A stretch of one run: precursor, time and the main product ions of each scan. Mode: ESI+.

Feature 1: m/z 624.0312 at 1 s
# TALL (50-100%)
622.0285
# MEDIUM (10-50%)
540.0050
# SHORT (0-10%)
393.9715	413.9740	415.9710	455.9853	475.9926	477.9898	558.0147	624.0341

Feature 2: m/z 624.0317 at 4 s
# TALL (50-100%)
622.0287
# MEDIUM (10-50%)
540.0056
# SHORT (0-10%)
393.9696	415.9704	455.9837	475.9933	477.9879	541.0083	558.0138	624.0339

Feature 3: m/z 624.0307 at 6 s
# TALL (50-100%)
622.0283
# MEDIUM (10-50%)
540.0054
# SHORT (0-10%)
331.9537	393.9696	413.9738	415.9708	455.9877	475.9926	477.9878	541.0064	558.0134	624.0331

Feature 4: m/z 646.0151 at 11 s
# TALL (50-100%)
644.0107
# MEDIUM (10-50%)
239.0717	312.9988	409.8281
# SHORT (0-10%)
194.9381	258.9443	350.8786	384.8813	423.9607	472.5215	494.2408	544.4848	566.0803	622.0407

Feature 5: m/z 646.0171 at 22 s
# TALL (50-100%)
644.0077
# MEDIUM (10-50%)
286.0934	436.1689	489.4694
# SHORT (0-10%)
172.0421	191.0040	362.9134	431.7535	440.9201	461.1436	467.8650	491.3249	535.1627	579.0762

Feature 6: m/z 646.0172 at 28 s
# TALL (50-100%)
644.0081
# MEDIUM (10-50%)
331.9564	337.2241	345.2015	397.9253	401.8414	408.0450	419.3059	467.0301	471.5181	474.3400	506.7651
# SHORT (0-10%)
502.8793	531.0132

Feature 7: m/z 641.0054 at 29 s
# TALL (50-100%)
294.9400	411.4693	451.1462	452.0048	461.6693	470.1707	478.8815	480.3667	494.5327	504.9523	510.5580	532.3670	602.0336	622.0285

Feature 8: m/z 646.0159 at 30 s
# TALL (50-100%)
644.0145
# MEDIUM (10-50%)
401.2711	409.9488	439.4126	454.2586	466.9569	502.8659	646.0069
# SHORT (0-10%)
258.8769	364.0668	393.9809	451.0448	461.8959	496.8811

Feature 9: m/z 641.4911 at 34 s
# TALL (50-100%)
473.6683	602.0264
# MEDIUM (10-50%)
248.0130	389.1801	397.4886	403.8906	427.8833	433.9105	435.4250	484.5457	511.7953	542.1371	591.4787	603.0344

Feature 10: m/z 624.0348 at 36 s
# TALL (50-100%)
622.0283
# MEDIUM (10-50%)
540.0054
# SHORT (0-10%)
393.9724	413.9768	415.9731	455.9848	475.9938	477.9873	541.0070	558.0150	624.0328

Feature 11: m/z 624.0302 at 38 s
# TALL (50-100%)
622.0281
# MEDIUM (10-50%)
540.0056
# SHORT (0-10%)
331.9496	351.9576	393.9673	413.9731	415.9707	455.9888	475.9922	477.9867	541.0093	558.0175	624.0305

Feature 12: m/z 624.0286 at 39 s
# TALL (50-100%)
622.0286
# MEDIUM (10-50%)
540.0062
# SHORT (0-10%)
331.9543	393.9692	455.9852	475.9926	477.9873	541.0103	558.0126	624.0330

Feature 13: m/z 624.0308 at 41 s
# TALL (50-100%)
622.0286
# MEDIUM (10-50%)
540.0056
# SHORT (0-10%)
393.9688	415.9709	475.9909	477.9893	558.0168

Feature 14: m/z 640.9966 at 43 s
# TALL (50-100%)
220.8967	286.0161	336.9868	381.9781	403.3791	430.4231	431.9274	433.3804	452.4537	492.8835	504.1658	545.9720	602.0223	622.0132

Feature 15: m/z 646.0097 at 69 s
# TALL (50-100%)
644.0083
# MEDIUM (10-50%)
206.9638	211.9728	280.8061	422.4131	441.5138	497.7509	501.4435	516.5115	529.9133	549.9038	561.7795	563.9136
# SHORT (0-10%)
184.9387

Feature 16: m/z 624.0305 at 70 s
# TALL (50-100%)
622.0287
# MEDIUM (10-50%)
540.0062
# SHORT (0-10%)
331.9550	393.9702	455.9898	475.9918	477.9878	541.0092	558.0157	624.0316

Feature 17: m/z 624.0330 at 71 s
# TALL (50-100%)
622.0284
# MEDIUM (10-50%)
540.0051
# SHORT (0-10%)
331.9535	393.9704	413.9761	415.9730	455.9868	475.9940	477.9878	541.0055	558.0153	624.0292

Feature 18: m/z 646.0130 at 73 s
# TALL (50-100%)
644.0083
# MEDIUM (10-50%)
646.0102
# SHORT (0-10%)
170.9291	212.9618	326.8919	407.8638	443.8164	446.9581	460.8825	493.8510	494.1297	526.3590	534.4857	555.2271

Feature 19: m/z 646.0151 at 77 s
# TALL (50-100%)
644.0067
# MEDIUM (10-50%)
190.9461	242.9646	335.9388	340.7968	347.0936	378.3030	387.2279	410.8962	427.2657	454.0252	461.9472	470.2009	474.5307

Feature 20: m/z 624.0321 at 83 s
# TALL (50-100%)
622.0281
# MEDIUM (10-50%)
540.0049
# SHORT (0-10%)
393.9700	413.9754	415.9716	455.9880	475.9937	477.9893	541.0053	558.0154	624.0322

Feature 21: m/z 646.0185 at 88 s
# TALL (50-100%)
644.0073
# MEDIUM (10-50%)
377.8889	559.9079
# SHORT (0-10%)
253.1545	314.9487	413.2798	416.3929	417.8237	433.0527	476.0188	536.8396	566.4824	571.9096	642.6206

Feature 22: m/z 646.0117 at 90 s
# TALL (50-100%)
644.0110
# MEDIUM (10-50%)
310.2267	377.9354	380.4273	398.8150	427.4015	488.4702	495.9145	543.5098	582.0451	622.0476
# SHORT (0-10%)
295.1998	344.9279	453.5123

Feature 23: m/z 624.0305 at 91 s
# TALL (50-100%)
622.0287
# MEDIUM (10-50%)
540.0040
# SHORT (0-10%)
393.9696	455.9883	475.9937	477.9876	558.0134

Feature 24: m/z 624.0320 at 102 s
# TALL (50-100%)
622.0281
# MEDIUM (10-50%)
540.0050
# SHORT (0-10%)
331.9527	393.9723	413.9754	455.9849	475.9949	477.9895	558.0149	624.0347

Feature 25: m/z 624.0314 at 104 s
# TALL (50-100%)
622.0287
# MEDIUM (10-50%)
540.0071
# SHORT (0-10%)
393.9702	413.9746	415.9735	455.9873	477.9891	541.0033	558.0167	624.0308

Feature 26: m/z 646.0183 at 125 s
# TALL (50-100%)
644.0062
# MEDIUM (10-50%)
240.0080	418.9229	446.0037	460.7799	461.0836	464.0284	470.3390	602.8542
# SHORT (0-10%)
290.1607	377.8773	414.4864	455.9313	462.3066

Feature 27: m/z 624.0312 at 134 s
# TALL (50-100%)
622.0296
# MEDIUM (10-50%)
540.0053
# SHORT (0-10%)
393.9717	413.9752	415.9730	455.9884	475.9935	477.9902	558.0176	624.0341

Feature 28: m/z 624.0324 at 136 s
# TALL (50-100%)
622.0288
# MEDIUM (10-50%)
540.0051
# SHORT (0-10%)
331.9521	413.9770	415.9704	455.9865	475.9965	477.9888	558.0161	624.0320

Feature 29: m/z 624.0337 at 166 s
# TALL (50-100%)
622.0286
# MEDIUM (10-50%)
540.0050
# SHORT (0-10%)
393.9699	455.9863	475.9940	477.9897	541.0084	558.0164	624.0356

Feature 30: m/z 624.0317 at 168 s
# TALL (50-100%)
622.0295
# MEDIUM (10-50%)
540.0061
# SHORT (0-10%)
393.9703	415.9707	455.9881	475.9944	477.9895	558.0167	624.0284

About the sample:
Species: Mus musculus
Mass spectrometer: maXis
Preparation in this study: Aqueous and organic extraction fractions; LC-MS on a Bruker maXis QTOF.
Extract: aqueous
Project: Mouse dataset
